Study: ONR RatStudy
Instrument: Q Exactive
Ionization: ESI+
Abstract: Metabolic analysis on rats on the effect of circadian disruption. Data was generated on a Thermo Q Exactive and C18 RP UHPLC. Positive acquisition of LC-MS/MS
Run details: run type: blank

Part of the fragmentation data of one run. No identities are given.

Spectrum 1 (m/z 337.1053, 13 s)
80.9481:16 90.9768:100 132.9874:5 133.9826:7 149.0711:18 158.9644:59 184.8890:6 226.9519:36 296.1503:13 337.1050:25

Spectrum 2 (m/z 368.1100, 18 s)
90.9768:100 96.9219:21 101.0600:14 158.9644:32 162.9980:71 184.8890:14 230.9854:20 323.1119:15 350.0990:14 368.1125:29

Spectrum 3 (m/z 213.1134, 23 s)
88.0759:1 89.0599:1 130.0613:1 131.9303:1 133.0859:1 149.9401:1 195.1225:2 213.1138:100

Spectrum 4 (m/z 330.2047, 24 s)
83.0605:9 90.9768:18 107.9669:10 124.0870:60 148.0869:11 165.1136:53 166.0979:17 184.8891:15 207.1243:100 208.1279:12

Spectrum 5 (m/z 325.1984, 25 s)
80.9481:45 87.0443:4 90.9767:51 107.9669:5 158.9638:8 216.9232:26 233.9007:5 261.8947:12 269.1356:3 325.1985:100

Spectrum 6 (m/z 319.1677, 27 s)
80.9481:8 82.9452:10 90.9767:9 107.9665:2 182.8941:2 184.8891:7 203.9542:1 272.0921:6 290.1011:6 319.1668:100

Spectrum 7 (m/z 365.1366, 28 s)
80.9481:24 90.9768:86 91.9803:8 158.9645:29 159.9679:9 160.9682:8 184.8894:11 192.1026:14 206.1174:20 365.1369:100

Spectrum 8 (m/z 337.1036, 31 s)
80.9481:9 90.9768:100 133.9826:4 149.0711:15 158.9644:65 226.9519:40 262.1435:10 296.1503:12 320.1482:6 337.1039:69

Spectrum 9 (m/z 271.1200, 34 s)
90.9769:24 124.0869:28 133.9826:32 135.0031:52 148.0869:39 162.9981:72 184.8892:79 226.0867:35 230.1406:100 231.1241:35

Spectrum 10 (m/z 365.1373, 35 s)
80.9482:25 89.0598:17 90.9768:100 91.9801:10 107.9669:12 151.0968:17 158.9646:33 159.9680:11 170.0302:5 365.1369:83

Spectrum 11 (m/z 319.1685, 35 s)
80.9482:8 82.9452:13 90.9768:9 107.9669:3 182.8942:3 184.8888:10 237.1138:2 278.1394:2 278.1908:2 319.1667:100

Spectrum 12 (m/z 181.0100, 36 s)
98.9614:11 116.9721:100 123.0917:4 125.9724:4 138.1027:5 139.0980:4 139.9881:88 140.0821:6 140.9962:14 164.0817:4

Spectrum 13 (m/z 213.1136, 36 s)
88.0756:1 89.0598:1 133.0858:1 149.9409:1 172.0869:1 182.1183:1 195.1230:1 213.1138:100

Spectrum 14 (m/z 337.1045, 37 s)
80.9482:15 90.9768:100 132.9868:5 133.9823:7 149.0713:16 158.9644:59 226.9518:37 296.1495:17 306.1482:9 337.1042:82

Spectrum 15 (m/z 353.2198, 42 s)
84.9598:6 124.0870:16 148.0870:17 174.9002:4 192.9108:5 220.9059:5 230.1403:100 231.1431:14 248.9006:24 266.9110:9

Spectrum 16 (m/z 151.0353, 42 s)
78.9990:13 79.0180:19 87.0041:9 88.0043:100 111.0201:51 113.9636:12 115.9639:34 128.0191:13 133.9745:17 138.9799:11

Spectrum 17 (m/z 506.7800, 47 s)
84.9598:22 214.9170:23 232.9285:100 248.9008:24 250.9389:46 308.8078:15 318.7943:14 320.8309:16 336.8042:17 437.7580:29

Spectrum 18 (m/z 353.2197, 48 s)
84.9599:17 124.0871:15 148.0871:16 174.9003:13 192.9109:19 220.9060:20 230.1404:100 231.1434:14 248.9007:98 266.9111:47

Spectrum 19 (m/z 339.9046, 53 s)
251.8485:39 252.8480:56 274.8634:85 275.8627:100 276.8645:82 288.8485:52 294.8739:43 306.8587:43 315.8862:45 317.8737:49

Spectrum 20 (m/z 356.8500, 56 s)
84.9600:40 168.9198:72 248.9003:64 253.8361:31 266.9121:38 288.8497:44 293.8984:46 306.8130:35 306.8601:37 333.8473:100

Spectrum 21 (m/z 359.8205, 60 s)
163.0757:13 272.8668:8 296.8638:46 298.8218:10 308.8074:29 314.8203:15 314.8740:100 318.7926:17 326.8195:8 336.8030:30

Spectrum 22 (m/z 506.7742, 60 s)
232.9285:56 250.9386:31 308.8077:56 314.8179:29 318.7923:65 320.8297:37 336.8029:100 338.8408:25 403.8064:50 437.7578:22

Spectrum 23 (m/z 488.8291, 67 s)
298.8771:26 320.8311:21 338.8417:10 402.7777:100 419.7799:49 420.7883:96 424.7877:24 425.7918:11 442.7970:75 465.8135:13

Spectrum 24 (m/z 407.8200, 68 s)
90.9768:53 220.9355:28 264.8728:33 289.8318:26 320.7935:29 338.8021:100 339.8018:28 340.8206:21 388.8593:19 391.7954:12

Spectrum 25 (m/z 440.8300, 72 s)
232.9290:42 250.9385:19 264.8716:9 355.8120:37 373.8250:26 389.8187:66 390.8269:53 417.8135:100 422.8213:22 435.8237:10

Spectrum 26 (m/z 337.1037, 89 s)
149.0710:24 213.1148:8 232.9282:43 244.8870:7 248.8508:8 250.8488:6 250.9384:23 273.8628:16 296.1498:35 337.1049:100

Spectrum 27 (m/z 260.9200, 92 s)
84.9598:11 90.9767:65 136.9309:16 154.9420:36 172.9530:100 190.9645:24 195.9697:52 237.9087:49 238.9293:12 256.9395:11

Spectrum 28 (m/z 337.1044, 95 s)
149.0709:23 213.1136:6 214.9189:7 232.9281:33 244.8862:5 250.9380:17 267.8831:5 278.1390:5 296.1497:31 337.1046:100

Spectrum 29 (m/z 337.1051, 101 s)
148.0876:4 149.0716:25 205.1171:4 213.1130:6 232.9279:19 238.8363:4 250.9388:8 296.1508:22 337.1052:100

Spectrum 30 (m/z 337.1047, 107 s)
149.0710:18 204.9338:3 213.1143:5 232.9283:13 250.8480:4 250.9388:5 295.1659:6 296.1501:30 322.0931:4 337.1046:100
